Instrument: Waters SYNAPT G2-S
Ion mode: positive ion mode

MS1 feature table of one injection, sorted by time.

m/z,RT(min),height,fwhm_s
757.1977,2.25,3.8e3,29
193.1084,2.25,3.0e3,17
305.5764,2.25,2.9e3,26
408.0934,2.25,1.7e3,24
332.5819,2.25,1.5e3,26
381.1834,2.25,1.5e3,21
305.0831,2.25,1.1e3,24
483.1063,2.25,8.7e2,21
341.5872,2.25,7.4e2,21
136.0397,2.33,8.1e3,24
175.0480,2.33,6.8e3,21
390.0940,2.33,5.8e3,29
314.5818,2.33,3.1e3,21
154.0500,2.33,2.6e3,29
281.5665,2.33,2.1e3,29
265.0257,2.33,1.6e3,29
136.9314,2.33,1.6e3,33
206.1518,2.33,1.5e3,74
167.1179,2.33,1.5e3,43
388.0520,2.33,1.3e3,24
381.5885,2.33,1.2e3,21
169.9859,2.33,1.1e3,25
337.5736,2.33,1.1e3,24
380.0599,2.33,9.9e2,29
388.6076,2.33,9.1e2,21
257.1457,2.33,8.5e2,24
163.0607,2.33,8.3e2,29
103.0392,2.33,7.0e2,25
346.0873,2.39,1.4e4,33
153.0661,2.39,8.4e3,25
798.1926,2.39,7.4e3,33
813.1580,2.39,5.0e3,29
819.1719,2.39,5.0e3,29
223.1075,2.39,4.1e3,29
296.0653,2.39,4.0e3,29
828.1211,2.39,3.4e3,21
361.0928,2.39,2.9e3,29
841.1531,2.39,2.9e3,24
835.1381,2.39,2.3e3,29
389.0710,2.39,1.7e3,17
127.0392,2.39,1.5e3,43
410.5917,2.39,1.1e3,17
156.0419,2.39,1.1e3,29
245.0898,2.39,1.1e3,21
352.0874,2.39,1.0e3,17
173.0811,2.39,1.0e3,29
236.9930,2.39,9.4e2,24
646.1657,2.39,8.8e2,17
219.1420,2.39,6.6e2,24
131.0641,2.39,6.6e2,24
158.9964,2.39,6.2e2,17
215.9719,2.39,5.7e2,24
423.0797,2.47,1.4e4,16
291.1040,2.47,1.0e4,25
439.0475,2.47,8.7e3,16
280.0921,2.47,8.1e3,38
236.0774,2.47,7.4e3,12
347.0892,2.47,3.9e3,29
199.0580,2.47,3.5e3,17
441.0456,2.47,3.4e3,17
829.1251,2.47,3.0e3,24
313.0850,2.47,2.9e3,16
778.2068,2.47,1.9e3,29
329.0612,2.47,1.5e3,24
242.6411,2.47,1.2e3,29
398.0764,2.47,1.2e3,24
238.0710,2.47,9.5e2,24
396.0340,2.47,6.8e2,42
342.1328,2.53,1.6e3,29
193.9301,2.53,1.4e3,33
164.9298,2.53,8.8e2,24
426.1541,2.53,7.5e2,21
322.0648,2.59,4.8e3,21
202.1074,2.59,4.5e3,21
191.0848,2.59,2.5e3,21
460.1291,2.59,1.6e3,38
191.9404,2.59,1.2e3,34
427.0763,2.59,8.6e2,38
146.1653,2.59,8.1e2,29
509.1493,2.59,6.7e2,25
375.0212,2.59,6.6e2,25
329.0246,2.68,5.5e3,29
633.1849,2.68,2.3e3,36
764.1796,2.68,1.3e3,38
381.2115,2.68,1.2e3,17
220.9979,2.73,1.4e4,26
603.1118,2.73,9.6e3,22
140.0685,2.73,5.7e3,50
181.0096,2.73,4.3e3,29
236.9702,2.73,4.1e3,22
323.0058,2.73,3.3e3,17
120.0197,2.73,3.2e3,26
613.0664,2.73,2.9e3,17
643.1001,2.73,2.4e3,17
369.0107,2.73,1.5e3,22
275.9927,2.73,1.5e3,34
720.1307,2.73,1.5e3,17
132.0806,2.73,1.4e3,46
288.9421,2.73,1.2e3,25
619.0837,2.73,1.1e3,17
177.1018,2.73,1.1e3,46
246.0506,2.73,9.5e2,17
193.0033,2.73,9.2e2,22
177.0000,2.73,9.1e2,17
291.5905,2.73,9.0e2,22
612.3028,2.73,8.7e2,41
193.9730,2.73,7.4e2,17
581.1301,2.82,1.4e4,22
356.0788,2.82,1.3e4,17
574.1599,2.82,1.2e4,21
843.1917,2.82,1.2e4,17
621.1181,2.82,1.1e4,22
290.0585,2.82,1.1e4,22
556.1397,2.82,1.1e4,12
262.9857,2.82,1.1e4,34
591.0844,2.82,1.0e4,17
224.0381,2.82,1.0e4,17
590.0781,2.82,8.5e3,17
722.1191,2.82,8.0e3,17
327.5953,2.82,7.8e3,26
249.9780,2.82,7.6e3,26
327.0029,2.82,7.5e3,22
311.0304,2.82,6.2e3,17
174.9927,2.82,6.1e3,22
135.0303,2.82,6.1e3,21
742.1990,2.82,5.6e3,22
191.9727,2.82,4.6e3,22
676.1635,2.82,4.5e3,29
208.9755,2.82,4.0e3,26
353.0392,2.82,3.9e3,26
537.1666,2.82,3.7e3,17
525.1409,2.82,3.7e3,26
174.0390,2.82,3.6e3,17
192.9802,2.82,3.1e3,22
156.0193,2.82,2.7e3,17
263.0757,2.82,2.6e3,17
250.9848,2.82,2.5e3,17
612.0601,2.82,2.4e3,17
599.0880,2.82,2.3e3,17
575.1189,2.82,2.3e3,17
371.6039,2.82,2.2e3,33
650.0984,2.82,2.1e3,17
290.0794,2.82,1.8e3,21
190.9652,2.82,1.8e3,22
329.0027,2.82,1.7e3,17
349.1166,2.82,1.6e3,17
321.9993,2.82,1.6e3,17
395.0265,2.82,1.5e3,17
538.1293,2.82,1.5e3,46
225.9780,2.82,1.4e3,22
452.2479,2.82,1.2e3,17
207.9679,2.82,1.2e3,22
325.0071,2.82,1.1e3,22
137.3364,2.82,1.1e3,17
137.3046,2.82,1.1e3,17
601.0860,2.82,1.1e3,17
368.0046,2.82,8.4e2,17
274.9853,2.82,8.4e2,22
451.1227,2.82,7.4e2,21
265.0003,2.82,7.2e2,17
608.3467,2.82,6.0e2,22
175.0020,2.88,8.7e3,25
510.1933,2.88,3.5e3,21
667.0769,2.88,2.4e3,38
691.1506,2.88,1.4e3,29
235.0128,2.88,1.0e3,29
171.0767,2.88,1.0e3,17
408.1466,2.88,7.7e2,17
438.1943,2.96,2.8e3,16
532.1759,2.96,2.6e3,21
664.1159,2.96,1.0e3,38
260.1967,2.96,6.4e2,50
610.0894,3.02,1.2e4,21
314.1825,3.02,8.0e3,16
292.2012,3.02,7.2e3,17
550.1599,3.02,6.6e3,12
347.0942,3.02,5.4e3,21
547.1788,3.02,3.9e3,17
370.0510,3.02,3.3e3,17
626.0562,3.02,3.2e3,16
632.0697,3.02,3.2e3,21
542.0671,3.02,2.1e3,16
194.1175,3.02,1.7e3,236
500.2462,3.02,1.6e3,17
325.1125,3.02,1.5e3,16
221.0173,3.02,1.2e3,24
175.1191,3.02,1.1e3,104
450.0169,3.02,9.9e2,21
132.0478,3.02,9.7e2,96
141.9587,3.02,7.4e2,50
217.1042,3.08,8.5e3,29
203.0523,3.08,7.9e3,85
389.1310,3.08,6.1e3,26
671.1965,3.08,4.6e3,21
509.1455,3.08,4.5e3,16
833.2465,3.08,3.4e3,24
349.1386,3.08,3.3e3,17
666.1299,3.08,2.9e3,26
656.2558,3.08,2.5e3,16
381.0788,3.08,2.4e3,50
543.1292,3.08,2.3e3,26
275.0725,3.08,1.7e3,26
649.1011,3.08,1.6e3,34
491.0812,3.08,1.5e3,16
229.0964,3.08,1.5e3,17
385.7152,3.08,1.4e3,33
161.0320,3.08,1.1e3,34
156.0419,3.08,1.1e3,21
325.0542,3.08,8.4e2,24
291.0468,3.08,8.4e2,29
173.1288,3.16,1.1e4,21
149.0599,3.16,6.9e3,21
294.1439,3.16,5.3e3,21
119.0730,3.16,3.6e3,17
316.1266,3.16,2.7e3,14
121.0650,3.16,2.7e3,17
688.1105,3.16,2.2e3,38
228.1207,3.16,1.7e3,17
387.2132,3.16,1.7e3,21
147.0767,3.16,1.2e3,34
580.3134,3.16,1.1e3,29
795.2368,3.16,1.1e3,41
507.2482,3.16,1.0e3,59
455.1977,3.16,9.7e2,21
127.1235,3.16,9.2e2,16
615.1714,3.22,1.4e4,24
175.0078,3.22,9.8e3,21
369.1108,3.22,8.6e3,14
328.6941,3.22,7.6e3,22
569.1636,3.22,5.9e3,17
131.0494,3.22,5.0e3,17
204.0330,3.22,4.5e3,21
226.0235,3.22,2.8e3,21
250.0379,3.22,2.6e3,21
272.0196,3.22,2.5e3,21
266.0101,3.22,2.0e3,17
461.2077,3.22,1.9e3,26
288.2019,3.22,1.9e3,83
216.0492,3.22,1.6e3,29
194.0673,3.22,1.5e3,29
267.1328,3.22,1.4e3,42
287.9921,3.22,1.0e3,17
110.0354,3.31,1.2e4,17
439.2260,3.31,5.6e3,29
232.0829,3.31,4.6e3,26
385.2544,3.31,2.1e3,26
361.1999,3.31,1.0e3,29
297.1008,3.37,1.3e4,17
668.1537,3.37,1.1e4,17
486.0611,3.37,1.1e4,29
476.2753,3.37,7.2e3,21
249.1340,3.37,6.9e3,26
310.1749,3.37,6.3e3,21
634.2777,3.37,5.5e3,24
254.1609,3.37,4.2e3,21
283.1393,3.37,3.1e3,24
498.2585,3.37,2.5e3,17
213.1232,3.37,1.7e3,59
420.1546,3.37,1.5e3,29
509.2539,3.37,1.4e3,43
594.2973,3.37,1.0e3,29
460.1769,3.37,9.1e2,47
369.2210,3.37,7.7e2,37
518.2228,3.37,7.7e2,38
612.2962,3.45,8.3e3,29
142.0654,3.45,7.7e3,21
350.2172,3.45,6.3e3,21
656.2607,3.45,4.8e3,26
115.0545,3.45,3.6e3,21
265.1285,3.45,3.6e3,29
117.0577,3.45,3.4e3,16
484.7533,3.45,3.2e3,21
205.0973,3.45,3.0e3,17
380.1936,3.45,2.7e3,38
495.7425,3.45,2.4e3,16
550.1215,3.45,2.3e3,34
508.0425,3.45,2.3e3,21
732.2240,3.45,1.9e3,21
425.2121,3.45,1.3e3,33
373.2121,3.45,1.2e3,17
270.0623,3.45,9.2e2,34
710.0922,3.45,9.1e2,29
320.0954,3.51,9.9e3,12
159.0919,3.51,9.6e3,21
412.2468,3.51,9.0e3,21
143.0731,3.51,7.8e3,21
132.0812,3.51,7.4e3,21
412.1446,3.51,7.2e3,17
243.0437,3.51,6.4e3,24
160.0762,3.51,4.5e3,21
130.0656,3.51,4.2e3,21
339.0540,3.51,4.1e3,21
620.1598,3.51,3.7e3,16
468.2436,3.51,3.4e3,38
526.1249,3.51,3.3e3,21
311.0307,3.51,3.0e3,21
557.2507,3.51,3.0e3,26
265.0336,3.51,2.7e3,17
351.6820,3.51,2.7e3,29
423.2372,3.51,2.5e3,33
602.3031,3.51,2.2e3,24
425.2045,3.51,1.9e3,47
144.0454,3.51,1.8e3,33
215.1386,3.51,1.6e3,50
375.2216,3.51,1.5e3,42
456.2088,3.51,1.5e3,45
327.0033,3.51,1.1e3,17
458.2299,3.51,8.9e2,50
147.1132,3.51,8.7e2,83
203.2221,3.51,7.3e2,47
332.1696,3.57,5.9e3,29
426.1535,3.57,3.4e3,33
237.1213,3.57,9.7e2,21
322.1855,3.57,7.6e2,42
350.1196,3.65,1.1e4,17
317.0926,3.65,1.0e4,14
292.1178,3.65,8.4e3,17
610.1691,3.65,7.8e3,14
257.0818,3.65,7.7e3,14
185.0983,3.65,6.3e3,17
283.1218,3.65,5.8e3,21
186.1060,3.65,5.6e3,26
281.1056,3.65,5.3e3,21
315.0936,3.65,4.0e3,14
211.1066,3.65,4.0e3,21
427.7326,3.65,3.0e3,21
305.0843,3.65,2.3e3,17
265.1111,3.65,2.1e3,26
122.0712,3.65,1.6e3,33
357.2098,3.65,1.3e3,29
360.1840,3.65,8.9e2,42
282.1135,3.71,2.7e3,21
124.0873,3.71,2.5e3,29
543.2837,3.71,2.0e3,29
233.0875,3.71,1.5e3,29
246.0224,3.71,1.4e3,42
543.5333,3.71,1.2e3,26
123.0792,3.71,1.1e3,24
155.0814,3.71,8.9e2,55
563.2198,3.80,9.6e3,24
289.0785,3.80,7.5e3,14
152.0571,3.80,6.1e3,17
120.0445,3.80,4.0e3,14
110.0717,3.80,2.5e3,38
276.1794,3.86,3.7e3,24
373.2118,3.86,2.6e3,16
268.0044,3.86,1.5e3,37
530.7717,3.86,1.2e3,38
298.5691,3.86,9.6e2,29
220.9356,3.86,9.2e2,29
464.2569,3.86,8.8e2,33
149.9072,3.86,8.2e2,38
307.8610,3.86,8.1e2,38
164.9302,3.86,7.5e2,33
488.2574,3.94,1.3e3,92
456.2451,3.94,9.1e2,26
509.2303,3.94,8.3e2,24
436.2311,3.94,6.9e2,21
119.0358,4.00,7.0e3,12
245.0947,4.00,4.4e3,38
429.1395,4.00,2.9e3,38
424.7384,4.00,2.4e3,17
350.0747,4.00,1.9e3,47
173.0792,4.00,1.8e3,54
432.2148,4.00,9.7e2,38
243.1332,4.00,8.9e2,42
201.1231,4.00,7.7e2,47
447.0026,4.00,7.6e2,21
420.1549,4.06,6.7e3,12
434.2223,4.06,3.7e3,16
354.1832,4.06,2.2e3,17
421.0857,4.06,2.2e3,21
195.1117,4.06,2.2e3,29
328.6934,4.06,1.6e3,21
489.2295,4.06,1.4e3,17
416.2186,4.06,8.4e2,29
413.2090,4.06,6.9e2,38
317.0920,4.14,9.0e3,17
311.0714,4.14,7.3e3,16
185.0980,4.14,6.3e3,26
578.9546,4.14,6.2e3,17
407.1580,4.14,5.9e3,54
186.1056,4.14,4.5e3,21
434.7176,4.14,4.0e3,22
434.4674,4.14,3.9e3,17
430.2175,4.14,2.6e3,17
230.0955,4.14,2.3e3,34
477.0467,4.14,2.1e3,64
586.2829,4.14,1.9e3,29
519.9289,4.14,1.7e3,21
549.9414,4.14,1.5e3,16
439.0129,4.14,1.3e3,50
382.7281,4.14,1.0e3,24
300.1912,4.14,7.9e2,26
116.0709,4.20,9.0e3,34
302.1955,4.20,6.0e3,17
520.9320,4.20,5.6e3,24
420.0398,4.20,3.0e3,59
273.1179,4.20,2.3e3,38
439.5165,4.20,1.6e3,63
